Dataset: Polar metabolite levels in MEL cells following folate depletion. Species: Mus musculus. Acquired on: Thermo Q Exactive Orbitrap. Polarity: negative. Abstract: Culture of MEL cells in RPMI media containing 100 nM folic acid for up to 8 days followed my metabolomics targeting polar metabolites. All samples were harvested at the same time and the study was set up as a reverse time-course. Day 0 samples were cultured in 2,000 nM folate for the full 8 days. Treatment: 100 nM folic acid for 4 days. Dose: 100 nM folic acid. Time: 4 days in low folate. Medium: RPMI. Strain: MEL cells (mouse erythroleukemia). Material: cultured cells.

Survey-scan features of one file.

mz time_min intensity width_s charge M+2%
113.992 8.63 1.1e5 9 - -
100.971 8.63 8.8e4 14 - -
252.942 8.67 3.3e5 14 - -
96.922 8.67 3.1e5 20 - -
263.089 8.67 2.8e5 16 - -
293.998 8.67 2.2e5 9 - -
312.909 8.67 2.0e5 11 - -
313.005 8.67 1.8e5 14 - -
128.901 8.67 1.7e5 23 - -
320.093 8.67 1.6e5 9 - -
174.829 8.67 1.6e5 14 - -
112.923 8.67 1.6e5 14 - -
150.887 8.67 1.6e5 9 - -
152.884 8.67 1.6e5 16 - -
390.983 8.67 1.1e5 11 - -
154.993 8.67 9.6e4 11 - -
146.867 8.71 4.3e5 18 - -
144.870 8.71 4.3e5 16 - -
132.887 8.71 3.7e5 14 - -
198.955 8.71 2.5e5 16 - -
110.899 8.71 2.2e5 23 - -
372.972 8.71 2.2e5 14 - -
358.127 8.71 1.9e5 11 - -
274.178 8.71 1.9e5 14 - -
361.008 8.71 1.8e5 9 - -
217.017 8.71 1.5e5 16 - -
254.939 8.71 1.5e5 14 - -
148.864 8.71 1.4e5 9 - -
244.005 8.71 1.3e5 14 - -
97.002 8.71 8.0e4 9 - -
319.008 8.75 5.6e5 14 - -
182.988 8.75 5.5e5 16 - -
216.994 8.75 5.0e5 20 - -
286.913 8.75 4.9e5 14 - -
283.031 8.75 3.8e5 14 - -
246.058 8.75 3.7e5 25 - -
130.958 8.75 3.1e5 23 - -
318.011 8.75 2.0e5 9 - -
99.970 8.75 1.7e5 23 - -
236.078 8.75 1.6e5 11 - -
132.031 8.75 1.2e5 16 - -
138.020 8.75 1.1e5 9 - -
168.837 8.79 4.8e5 23 - -
196.986 8.79 3.2e5 16 - -
108.902 8.79 2.9e5 23 - -
209.935 8.79 2.8e5 9 - -
321.004 8.79 2.6e5 14 - -
74.940 8.79 2.5e5 14 - -
227.087 8.79 2.2e5 20 - -
164.840 8.79 1.9e5 16 - -
162.843 8.79 1.8e5 11 - -
145.061 8.79 1.7e5 11 - -
347.105 8.79 1.7e5 9 - -
145.051 8.79 1.7e5 23 - -
122.025 8.79 1.4e5 18 - -
120.013 8.79 1.3e5 11 - -
242.008 8.82 4.4e5 23 - -
152.996 8.82 3.8e5 27 - -
168.013 8.82 2.8e5 16 - -
253.057 8.82 2.5e5 11 - -
152.989 8.82 2.4e5 9 - -
164.012 8.82 2.3e5 14 - -
129.056 8.82 1.8e5 41 - -
134.046 8.82 1.8e5 18 - -
118.015 8.82 1.7e5 23 - -
207.015 8.82 1.7e5 20 - -
183.007 8.82 1.5e5 23 - -
158.083 8.82 1.4e5 25 - -
329.154 8.82 1.3e5 16 - -
74.025 8.82 1.3e5 23 - -
86.033 8.82 9.2e4 29 - -
91.745 8.82 8.7e4 16 - -
223.997 8.86 5.0e5 23 - -
247.005 8.86 4.6e5 23 - -
116.036 8.86 3.4e5 29 - -
245.027 8.86 3.4e5 16 - -
175.014 8.86 3.0e5 30 - -
188.021 8.86 2.6e5 25 - -
126.904 8.86 2.5e5 23 - -
124.988 8.86 2.1e5 27 - -
130.999 8.86 2.1e5 14 - -
208.002 8.86 2.0e5 11 - -
172.026 8.86 2.0e5 9 - -
142.051 8.86 1.9e5 25 - -
73.030 8.86 1.9e5 43 - -
162.071 8.86 1.8e5 16 - -
162.041 8.86 1.1e5 27 - -
149.035 8.86 8.7e4 27 - -
350.032 8.90 5.1e5 16 - -
352.029 8.90 4.3e5 14 - -
160.842 8.90 3.6e5 11 - -
98.974 8.90 3.3e5 20 - -
274.982 8.90 3.1e5 14 - -
162.840 8.90 3.0e5 30 - -
136.863 8.90 2.8e5 48 - -
82.954 8.90 2.6e5 16 - -
396.048 8.90 1.8e5 9 - -
366.111 8.90 1.7e5 23 - -
156.031 8.90 1.6e5 16 - -
607.136 8.90 1.5e5 11 - -
195.811 8.94 5.2e5 14 - -
134.865 8.94 4.2e5 43 - -
199.806 8.94 4.1e5 11 - -
766.114 8.94 3.8e5 16 - -
213.017 8.94 1.7e5 11 - -
136.892 8.94 1.5e5 14 - -
115.040 8.94 1.1e5 23 - -
171.067 8.94 9.2e4 23 - -
254.698 8.97 4.4e5 16 - -
226.049 8.97 4.4e5 11 - -
428.110 8.97 4.3e5 9 - -
228.965 8.97 2.4e5 11 - -
323.080 8.97 2.1e5 20 - -
241.073 8.97 2.1e5 11 - -
230.020 8.97 1.9e5 9 - -
484.101 8.97 1.6e5 9 - -
116.072 8.97 1.1e5 20 - -
144.031 8.97 1.1e5 32 - -
331.073 8.97 1.1e5 16 - -
227.089 8.97 1.0e5 16 - -
319.032 8.97 8.6e4 14 - -
137.036 8.97 6.7e4 18 - -
511.103 8.97 4.5e4 9 2 -
513.200 8.99 9.3e4 8 - -
316.118 9.01 5.1e5 14 - -
192.989 9.01 4.4e5 11 - -
436.160 9.01 3.6e5 11 - -
387.155 9.01 3.4e5 9 - -
448.124 9.01 3.2e5 14 - -
430.113 9.01 3.2e5 11 - -
328.118 9.01 2.8e5 11 - -
100.004 9.01 2.2e5 20 - -
331.556 9.01 2.1e5 9 - -
114.056 9.01 2.1e5 29 - -
378.086 9.01 1.9e5 18 - -
227.202 9.01 1.9e5 25 - -
181.028 9.01 1.8e5 9 - -
144.976 9.01 1.8e5 20 - -
125.001 9.01 1.7e5 14 - -
386.124 9.01 1.6e5 11 - -
188.010 9.01 1.6e5 14 - -
447.140 9.01 1.4e5 11 - -
468.106 9.01 1.3e5 11 - -
224.057 9.01 1.3e5 9 - -
241.218 9.01 1.3e5 23 - -
292.032 9.01 1.2e5 18 - -
339.201 9.01 1.0e5 18 - -
219.005 9.01 9.9e4 9 - -
335.044 9.01 9.9e4 16 - -
131.048 9.01 9.8e4 9 - -
122.025 9.01 9.6e4 16 - -
168.015 9.01 7.4e4 11 - -
340.079 9.01 7.3e4 9 - -
353.091 9.05 5.4e5 14 - -
132.868 9.05 5.1e5 18 - -
310.115 9.05 4.4e5 14 - -
337.042 9.05 2.7e5 23 - -
357.069 9.05 2.6e5 14 - -
166.044 9.05 2.3e5 16 - -
394.081 9.05 2.2e5 25 - -
283.265 9.05 1.9e5 23 - -
170.044 9.05 1.7e5 14 - -
352.095 9.05 1.7e5 9 - -
236.005 9.05 1.5e5 16 - -
355.053 9.05 1.3e5 20 - -
125.900 9.05 9.9e4 16 - -
199.171 9.05 9.3e4 16 - -
403.030 9.05 8.3e4 11 - -
304.068 9.05 7.9e4 9 - -
112.041 9.05 7.7e4 16 - -
282.034 9.05 6.3e4 9 - -
307.061 9.05 6.2e4 9 - -
383.101 9.05 6.0e4 9 - -
426.071 9.05 5.3e4 16 - -
146.046 9.05 5.1e4 16 - -
378.074 9.09 4.1e5 18 - -
92.048 9.09 4.0e5 11 - -
166.055 9.09 3.8e5 23 - -
321.047 9.09 3.3e5 20 - -
346.562 9.09 3.0e5 20 - -
75.009 9.09 3.0e5 55 - -
365.054 9.09 2.5e5 16 - -
127.999 9.09 2.4e5 94 - -
380.049 9.09 2.4e5 14 - -
396.097 9.09 2.2e5 23 - -
243.028 9.09 1.6e5 11 - -
248.024 9.09 1.4e5 11 - -
90.028 9.09 1.4e5 36 - -
231.099 9.09 1.0e5 18 - -
191.029 9.09 1.0e5 14 - -
98.025 9.09 9.7e4 25 - -
129.024 9.09 9.6e4 11 - -
262.057 9.09 9.5e4 9 - -
391.066 9.09 8.4e4 14 - -
94.993 9.09 8.0e4 16 - -
215.115 9.09 7.6e4 9 - -
371.085 9.09 7.4e4 14 - -
137.941 9.09 6.3e4 16 - -
95.980 9.12 3.8e5 27 - -
103.999 9.12 2.8e5 92 - -
